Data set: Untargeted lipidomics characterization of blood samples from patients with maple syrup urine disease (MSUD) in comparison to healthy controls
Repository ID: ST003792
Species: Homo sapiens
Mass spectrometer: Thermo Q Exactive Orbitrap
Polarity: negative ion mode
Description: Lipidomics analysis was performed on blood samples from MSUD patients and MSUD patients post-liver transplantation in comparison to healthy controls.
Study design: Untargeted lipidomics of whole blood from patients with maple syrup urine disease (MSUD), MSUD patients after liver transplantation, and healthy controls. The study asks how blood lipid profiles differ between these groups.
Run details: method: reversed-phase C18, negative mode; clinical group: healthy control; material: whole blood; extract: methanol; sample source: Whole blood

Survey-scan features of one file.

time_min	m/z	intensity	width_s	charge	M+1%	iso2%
0.77	317.9770	1.0e4	6	-	-	-
0.77	250.1449	7.3e3	4	-	-	-
0.77	165.0660	6.1e4	44	-	-	-
0.77	210.0881	1.5e4	35	-	-	-
0.77	237.1244	1.5e4	16	-	-	-
0.77	222.0883	1.4e4	29	-	-	-
0.77	256.1205	1.3e4	16	-	-	-
0.77	274.1315	1.2e4	2	-	-	-
0.77	188.1286	1.1e4	10	-	-	-
0.77	182.1179	1.1e4	60	-	-	-
0.77	255.2470	8.4e3	7	-	-	-
0.78	143.0451	1.7e5	35	1	6	25
0.78	211.1084	1.1e5	50	-	-	-
0.78	190.0979	9.8e4	46	-	-	-
0.78	248.0801	9.0e4	16	2	27	-
0.78	137.0709	8.9e4	46	-	-	-
0.78	230.1396	7.8e4	62	-	-	-
0.78	136.0504	3.8e4	38	-	-	-
0.78	257.1507	3.6e4	48	-	-	-
0.78	234.1247	2.9e4	37	-	-	-
0.78	210.1246	2.9e4	40	-	-	-
0.78	156.0656	2.3e4	48	-	-	-
0.78	177.1025	2.2e4	39	-	-	-
0.78	221.1292	2.1e4	40	-	-	-
0.78	233.1042	2.1e4	37	-	-	-
0.78	228.1239	2.1e4	48	-	-	-
0.78	221.1041	1.9e4	33	-	-	-
0.78	131.0603	1.8e4	39	-	-	-
0.78	195.0770	1.6e4	39	-	-	-
0.78	146.0349	1.5e4	25	-	-	-
0.78	152.0455	1.5e4	36	-	-	-
0.78	170.0926	1.5e4	29	-	-	-
0.78	205.0978	1.4e4	37	-	-	-
0.78	245.1403	1.3e4	43	-	-	-
0.78	206.1295	1.3e4	25	-	-	-
0.78	215.1035	1.1e4	36	-	-	-
0.78	216.0886	1.1e4	6	-	-	-
0.78	167.1181	1.1e4	19	-	-	-
0.78	286.1665	1.0e4	6	-	-	-
0.78	226.1448	8.9e3	6	-	-	-
0.79	178.0978	2.5e5	44	-	-	-
0.79	150.0662	1.7e5	44	1	8	-
0.79	153.1023	1.5e5	49	1	9	-
0.79	164.0820	1.5e5	43	1	10	-
0.79	149.0710	1.3e5	45	-	-	-
0.79	127.0864	1.3e5	44	1	10	-
0.79	176.0821	8.9e4	44	-	-	-
0.79	197.0926	8.8e4	47	-	-	-
0.79	125.0708	8.1e4	42	1	13	-
0.79	183.1131	7.2e4	45	-	-	-
0.79	163.0868	6.0e4	44	-	-	-
0.79	212.1037	5.3e4	43	-	-	-
0.79	447.1348	5.1e4	5	-	-	-
0.79	204.1138	4.8e4	41	-	-	-
0.79	159.0668	4.8e4	20	-	-	-
0.79	202.0981	3.8e4	26	-	-	-
0.79	157.0972	3.5e4	45	-	-	-
0.79	231.1347	3.0e4	37	-	-	-
0.79	139.0501	2.7e4	40	-	-	-
0.79	163.0614	2.6e4	41	-	-	-
0.79	170.1178	2.5e4	52	-	-	-
0.79	179.0929	2.4e4	23	-	-	-
0.79	166.0613	2.3e4	38	-	-	-
0.79	172.0971	2.3e4	40	-	-	-
0.79	140.0818	2.2e4	41	-	-	-
0.79	235.1199	2.2e4	36	-	-	-
0.79	252.1356	2.0e4	38	-	-	-
0.79	134.0712	2.0e4	37	-	-	-
0.79	243.1348	1.8e4	33	-	-	-
0.79	232.1091	1.6e4	32	-	-	-
0.79	218.0932	1.6e4	27	-	-	-
0.79	216.1140	1.5e4	13	-	-	-
0.79	296.1618	1.5e4	30	-	-	-
0.79	284.1618	1.5e4	33	-	-	-
0.79	186.1129	1.4e4	35	-	-	-
0.79	308.1620	1.4e4	37	-	-	-
0.79	158.0714	1.4e4	28	-	-	-
0.79	310.1776	1.4e4	28	-	-	-
0.79	198.0879	1.4e4	28	-	-	-
0.79	230.1045	1.3e4	20	-	-	-
0.79	233.1407	1.3e4	17	-	-	-
0.79	227.1399	1.2e4	32	-	-	-
0.79	305.0235	1.2e4	5	-	-	-
0.79	181.0611	1.1e4	20	-	-	-
0.79	322.1776	1.1e4	13	-	-	-
0.79	271.1667	1.1e4	18	-	-	-
0.79	267.1353	1.0e4	17	-	-	-
0.80	205.1090	6.4e4	25	-	-	-
0.80	134.0348	4.0e4	38	-	-	-
0.80	183.1383	3.9e4	8	-	-	-
0.80	185.0924	2.4e4	40	-	-	-
0.80	263.1515	1.8e4	38	-	-	-
0.80	135.8936	1.8e4	31	-	-	-
0.80	238.1561	1.6e4	29	-	-	-
0.80	170.0814	1.5e4	41	-	-	-
0.80	130.0497	1.5e4	41	-	-	-
0.80	205.0725	1.4e4	16	-	-	-
0.80	237.1357	1.3e4	25	-	-	-
0.80	187.0615	1.3e4	32	-	-	-
0.80	245.1505	1.3e4	31	-	-	-
0.80	204.0774	1.2e4	23	-	-	-
0.80	142.0862	1.1e4	36	-	-	-
0.80	200.0824	9.7e3	2	-	-	-
0.80	212.1402	9.0e3	5	-	-	-
0.80	225.1357	8.2e3	4	-	-	-
0.80	155.0452	1.2e4	17	-	-	-
0.80	223.1198	1.1e4	17	-	-	-
0.80	173.0712	1.0e4	13	-	-	-
0.80	265.1309	9.8e3	8	-	-	-
0.80	328.2367	8.9e3	3	-	-	-
0.80	202.0726	8.7e3	6	-	-	-
0.80	255.1244	8.4e3	5	-	-	-
0.80	253.1559	8.2e3	6	-	-	-
0.81	246.1249	1.5e4	23	-	-	-
0.81	218.1296	1.1e4	18	-	-	-
0.81	174.9917	9.3e3	9	-	-	-
0.81	152.0900	8.6e3	13	-	-	-
0.82	264.1356	1.6e4	35	-	-	-
0.82	209.1041	1.0e4	7	-	-	-
0.82	190.0616	9.6e3	6	-	-	-
0.82	299.0038	9.4e3	15	-	-	-
0.82	185.1288	9.1e3	7	-	-	-
0.82	132.8989	8.1e3	6	-	-	-
0.82	168.1021	2.0e4	52	-	-	-
0.82	163.0503	1.1e4	2	-	-	-
0.82	294.1462	1.1e4	8	-	-	-
0.82	264.1720	7.9e3	4	-	-	-
0.83	262.1563	2.1e4	39	-	-	-
0.84	156.0558	1.3e4	21	-	-	-
0.84	611.2514	1.1e4	5	-	-	-
0.84	473.2184	9.5e3	3	-	-	-
0.84	174.0767	9.2e3	12	-	-	-
0.84	177.0855	7.9e3	3	-	-	-
0.84	134.8935	1.5e5	39	-	-	-
0.84	194.0816	3.0e4	9	-	-	-
0.84	179.1011	2.7e4	33	-	-	-
0.84	145.0760	1.1e4	20	-	-	-
0.84	251.1151	1.1e4	17	-	-	-
0.84	181.0863	1.1e4	10	-	-	-
0.85	180.1134	2.0e4	35	-	-	-
0.85	224.1039	1.7e4	32	-	-	-
0.85	240.1354	1.6e4	30	-	-	-
0.85	150.0743	1.3e4	29	-	-	-
0.85	198.0960	9.9e3	16	-	-	-
0.85	212.0934	9.4e3	3	-	-	-
0.85	289.1306	8.9e3	4	-	-	-
0.85	213.0769	8.8e3	13	-	-	-
0.85	251.1655	8.1e3	2	-	-	-
0.86	379.2495	6.3e4	22	1	25	-
0.86	282.1462	1.0e4	13	-	-	-
0.86	140.0454	8.6e3	10	-	-	-
0.87	368.9769	7.0e4	4	-	-	-
0.87	412.9670	4.9e4	4	-	-	-
0.87	160.8917	2.0e4	37	-	-	-
0.87	270.2523	1.0e4	7	-	-	-
0.87	316.9793	9.0e3	3	-	-	-
0.87	131.0353	3.4e4	26	-	-	-
0.87	198.0776	1.2e4	29	-	-	-
0.87	155.0452	1.1e4	7	-	-	-
0.89	348.9983	1.3e4	7	-	-	-
0.89	141.0179	1.1e4	5	-	-	-
0.89	173.0712	9.0e3	4	-	-	-
0.89	184.1085	8.8e3	6	-	-	-
0.90	212.1116	1.2e4	29	-	-	-
0.90	185.1112	1.2e4	25	-	-	-
0.91	279.1969	3.3e4	8	-	-	-
0.91	476.2420	1.1e4	5	-	-	-
0.91	214.1891	9.3e3	8	-	-	-
0.91	325.2024	9.1e3	5	-	-	-
0.92	283.1665	1.6e4	40	-	-	-
0.92	323.2230	1.5e4	22	-	-	-
0.92	556.2686	1.3e4	19	-	-	-
0.92	251.1151	9.2e3	6	-	-	-
0.92	305.1619	7.2e3	4	-	-	-
0.92	162.0480	7.0e3	3	-	-	-
0.93	222.0770	2.3e4	7	-	-	-
0.93	167.1181	9.7e3	4	-	-	-
0.94	327.1356	2.4e4	6	-	-	-
0.94	473.2184	1.2e4	4	-	-	-
0.94	281.2409	1.1e4	3	-	-	-
0.94	267.1717	9.5e3	15	-	-	-
0.95	359.2232	9.5e3	11	-	-	-
0.96	498.3440	7.8e3	2	-	-	-
0.97	180.0659	8.5e3	7	-	-	-
0.97	152.0343	6.5e3	4	-	-	-
0.97	200.0928	7.6e3	5	-	-	-
0.98	255.2470	9.8e3	11	-	-	-
0.98	510.2840	8.5e3	9	-	-	-
0.99	296.2315	9.0e3	5	-	-	-
0.99	278.1511	8.3e3	4	-	-	-
1.00	195.1021	7.4e3	2	-	-	-
1.00	182.9206	6.7e3	4	-	-	-
1.01	207.1386	3.1e4	7	-	-	-
1.01	219.1137	7.3e3	3	-	-	-
1.01	309.2075	8.9e4	10	1	23	-
1.01	224.0273	5.9e4	8	-	-	-
1.01	608.3210	1.3e4	12	-	-	-
1.01	511.1831	8.3e3	4	-	-	-
1.01	319.0085	7.6e3	5	-	-	-
1.02	335.2233	2.2e5	14	1	26	-
1.02	240.0584	3.7e4	8	-	-	-
1.02	155.0452	8.9e3	7	-	-	-
1.02	143.0200	8.6e3	15	-	-	-
1.02	306.2523	7.5e3	4	-	-	-
1.02	136.0756	7.1e3	5	-	-	-
1.03	208.9498	1.2e4	55	-	-	-
1.03	295.1090	1.2e4	4	-	-	-
1.03	530.2525	8.9e3	6	-	-	-
1.03	201.0175	8.7e3	29	-	-	-
1.04	451.3070	1.1e5	5	1	23	-
1.04	431.3167	1.6e4	5	-	-	-
1.04	325.2388	9.6e3	13	-	-	-
1.04	250.1450	9.1e3	5	-	-	-
1.04	225.1148	7.6e3	8	-	-	-
1.05	255.0879	1.4e4	11	-	-	-
1.05	226.1447	9.3e3	13	-	-	-
1.05	286.1663	9.0e3	3	-	-	-
1.05	493.2771	8.7e3	5	-	-	-
1.05	219.0509	6.5e3	5	-	-	-
1.06	297.1247	1.3e4	6	-	-	-
1.06	240.1354	8.2e3	3	-	-	-
1.06	216.1140	7.1e3	3	-	-	-
1.07	237.1496	1.5e4	6	-	-	-
1.07	249.1496	1.4e4	11	-	-	-
1.07	433.2232	6.2e3	3	-	-	-
1.08	576.2950	5.0e4	45	-	-	-
1.08	538.2792	4.4e4	14	-	-	-
1.08	267.1969	1.9e4	20	-	-	-
1.08	453.3224	1.1e4	4	-	-	-
1.09	570.3419	2.7e4	5	1	38	-
1.09	299.1503	7.3e3	5	-	-	-
1.09	216.8535	6.6e3	12	-	-	-
1.09	255.1246	6.7e3	2	-	-	-
1.10	236.9920	2.2e4	89	-	-	-
1.10	212.1118	1.1e4	14	-	-	-
1.10	213.0767	8.9e3	8	-	-	-
1.10	289.1302	7.3e3	4	-	-	-
1.11	558.2843	2.0e4	22	1	45	-
1.11	143.9903	1.3e4	33	-	-	-
1.11	536.2629	7.5e3	4	-	-	-
1.11	391.2859	2.0e5	4	1	28	4
1.11	260.1406	6.9e3	3	-	-	-
1.12	201.0213	1.8e4	14	-	-	-
1.12	534.2846	1.5e4	18	-	-	-
1.12	560.2630	8.2e3	4	-	-	-
1.13	188.1286	6.8e3	2	-	-	-
1.13	193.1228	6.0e3	4	-	-	-
1.14	293.1763	6.8e3	11	-	-	-
1.14	443.2807	1.6e4	4	-	-	-
1.14	411.2391	1.3e4	12	-	-	-
1.14	228.1604	1.1e4	41	-	-	-
1.14	226.1446	1.1e4	3	-	-	-
1.14	196.0973	1.1e4	10	-	-	-
1.14	286.1664	9.3e3	3	-	-	-
1.14	152.0343	8.7e3	2	-	-	-
1.14	154.1057	8.6e3	6	-	-	-
1.14	238.1561	8.5e3	4	-	-	-
1.14	227.1400	8.4e3	5	-	-	-
1.14	271.1667	7.6e3	4	-	-	-
1.14	225.1358	6.8e3	5	-	-	-
1.15	1267.6574	1.3e4	3	-	-	-
1.15	1267.9091	1.3e4	2	-	-	-
1.15	476.9791	1.2e4	5	-	-	-
1.15	447.1346	1.0e4	21	-	-	-
1.15	240.9684	9.6e3	8	-	-	-
1.15	204.9400	9.2e3	2	-	-	-
1.15	186.1574	8.0e3	8	-	-	-
1.15	288.1820	7.5e3	5	-	-	-
1.15	141.0546	6.8e3	7	-	-	-
1.15	270.1702	5.5e3	3	-	-	-
1.16	392.9771	1.7e4	3	-	-	-
1.16	634.3368	1.2e4	22	-	-	-
1.16	483.2600	7.3e3	3	-	-	-
1.16	214.1527	6.6e3	4	-	-	-
1.16	337.2389	6.5e4	10	1	24	-
1.16	265.1811	3.5e4	7	-	-	-
1.16	180.0659	8.3e3	6	-	-	-
1.16	134.8637	6.8e3	4	-	-	-
1.17	441.2499	9.8e4	17	1	28	-
1.17	243.1966	8.0e3	4	-	-	-
1.17	163.0755	7.9e3	17	-	-	-
1.18	510.2841	1.5e4	9	-	-	-
1.18	292.0255	1.0e4	37	-	-	-
1.18	195.1020	8.4e3	9	-	-	-
1.18	568.3258	8.4e3	3	-	-	-
1.18	177.9674	8.2e3	13	-	-	-
1.18	140.0341	7.1e3	3	-	-	-
1.18	201.1491	6.7e3	9	-	-	-
1.20	449.2550	1.3e5	4	1	31	-
1.20	194.9052	6.7e4	74	-	-	-
1.20	462.9637	1.6e4	5	-	-	-
1.20	418.9739	1.6e4	5	-	-	-
1.20	854.4368	1.4e4	3	-	-	-
1.20	539.2826	1.2e4	14	-	-	-
1.20	498.3438	1.1e4	3	-	-	-
1.20	173.0923	7.8e3	4	-	-	-
1.20	167.1181	6.8e3	5	-	-	-
1.21	532.2686	9.2e4	15	1	28	-
1.21	232.9752	4.0e4	79	-	-	-
1.21	202.0288	3.3e4	4	-	-	-
1.21	439.2341	1.2e4	14	-	-	-
1.21	453.3225	1.2e4	6	-	-	-
1.21	195.1385	1.1e4	28	-	-	-
1.21	343.2128	6.7e3	4	-	-	-
1.22	267.1142	1.8e5	7	1	17	-
1.22	297.1247	2.6e4	5	-	-	-
1.22	361.2390	1.9e4	14	-	-	-
1.22	177.0662	8.1e3	2	-	-	-
1.22	578.3102	7.8e3	7	-	-	-
1.22	237.1497	6.4e3	4	-	-	-
1.22	339.2543	3.8e4	6	1	24	-
1.22	536.2997	8.1e3	6	-	-	-
1.23	443.2661	2.0e4	11	-	-	-
1.23	253.1447	7.2e3	9	-	-	-
1.24	485.2760	1.2e4	15	-	-	-
1.24	316.2578	9.7e3	9	-	-	-
1.24	346.9933	8.4e3	9	-	-	-
1.24	252.1356	5.8e3	4	-	-	-
1.24	314.2423	2.1e4	21	-	-	-
1.24	379.2131	8.6e3	4	-	-	-
1.24	226.1447	7.5e3	3	-	-	-
1.24	174.9916	6.2e3	4	-	-	-
1.24	221.9577	6.1e3	4	-	-	-
1.25	476.2423	2.7e4	8	-	-	-
1.25	1149.6060	1.4e4	7	1	56	-
1.25	333.2076	1.3e4	14	-	-	-
1.25	465.2494	1.0e4	11	-	-	-
1.25	536.2632	8.8e3	11	-	-	-
1.25	211.1700	8.4e3	14	-	-	-
1.25	187.0607	8.2e3	4	-	-	-
1.25	271.9408	7.6e3	14	-	-	-
1.25	240.9684	7.4e3	12	-	-	-
1.25	277.1446	6.8e3	7	-	-	-
1.26	583.2568	6.1e4	4	1	34	-
1.26	315.2543	5.1e4	9	-	-	-
1.26	197.1541	2.7e4	12	-	-	-
1.26	325.2387	8.8e3	12	-	-	-
1.26	580.3261	7.1e3	4	-	-	-
1.27	520.3044	1.4e4	7	-	-	-
1.27	313.1563	1.3e4	5	-	-	-
1.27	255.1240	7.7e3	6	-	-	-
1.27	541.2982	6.8e3	5	-	-	-
1.27	255.0878	6.4e3	3	-	-	-
1.28	350.2105	3.7e4	5	1	25	-
1.28	401.3024	3.2e4	4	1	23	-
1.28	325.1199	1.6e4	6	-	-	-
1.28	371.2442	1.1e4	34	-	-	-
1.28	363.2181	1.0e4	13	-	-	-
1.28	477.2462	8.3e3	7	-	-	-
1.28	219.0508	7.9e3	8	-	-	-
1.28	186.1130	7.6e3	2	-	-	-
1.28	207.0506	6.4e3	5	-	-	-
1.29	258.1793	9.2e3	25	-	-	-
1.29	239.0955	8.0e3	9	-	-	-
1.29	810.5292	7.8e3	3	-	-	-
1.29	137.0232	7.2e3	13	-	-	-
1.29	143.0814	6.4e3	6	-	-	-
1.29	492.2737	2.2e5	6	1	27	-
1.29	515.7142	7.2e3	2	-	-	-
1.29	612.1479	6.4e3	2	-	-	-
1.30	491.2615	2.1e4	3	-	-	-
1.30	431.3167	1.6e4	4	-	-	-
1.30	281.2408	1.3e4	19	-	-	-
1.30	445.2810	7.8e3	12	-	-	-
1.30	157.9932	6.7e3	10	-	-	-
1.30	179.0705	6.5e3	5	-	-	-
1.30	142.0862	6.4e3	7	-	-	-
1.31	574.2787	1.5e4	24	-	-	-
1.31	239.9128	9.3e3	19	-	-	-
1.31	395.2441	8.8e3	7	-	-	-
1.31	177.0661	8.2e3	4	-	-	-
1.31	133.0394	7.2e3	4	-	-	-
1.31	283.1554	5.8e3	4	-	-	-
1.32	427.2708	1.4e4	18	-	-	-
1.32	490.2170	7.0e3	6	-	-	-
1.32	243.1965	2.7e4	4	-	-	-
1.32	467.2654	1.7e4	9	-	-	-
1.32	341.1511	1.0e4	3	-	-	-
1.32	451.2474	8.7e3	5	-	-	-
1.33	608.3017	2.7e4	3	-	-	-
1.33	514.2577	2.4e4	4	-	-	-
1.33	341.1094	6.6e3	5	-	-	-
1.33	246.9813	6.4e3	11	-	-	-
1.33	205.1229	6.4e3	4	-	-	-
1.34	146.9648	3.4e4	59	-	-	-
1.34	401.2548	1.3e4	15	-	-	-
1.34	393.2286	1.2e4	10	-	-	-
1.34	423.2393	1.1e4	6	-	-	-
1.34	224.0856	9.3e3	22	-	-	-
1.34	289.1297	8.3e3	5	-	-	-
1.34	260.9633	6.7e3	5	-	-	-
1.34	376.9879	6.6e3	5	-	-	-
1.34	189.0768	6.6e3	6	-	-	-
1.35	516.2735	2.5e5	4	1	27	5
1.35	592.3264	9.3e4	4	1	30	-
1.35	561.3034	1.9e4	14	-	-	-
1.35	343.2129	9.3e3	12	-	-	-
1.35	373.2751	8.8e3	2	-	-	-
1.35	225.1147	7.6e3	4	-	-	-
1.36	271.2281	1.4e5	16	-	-	-
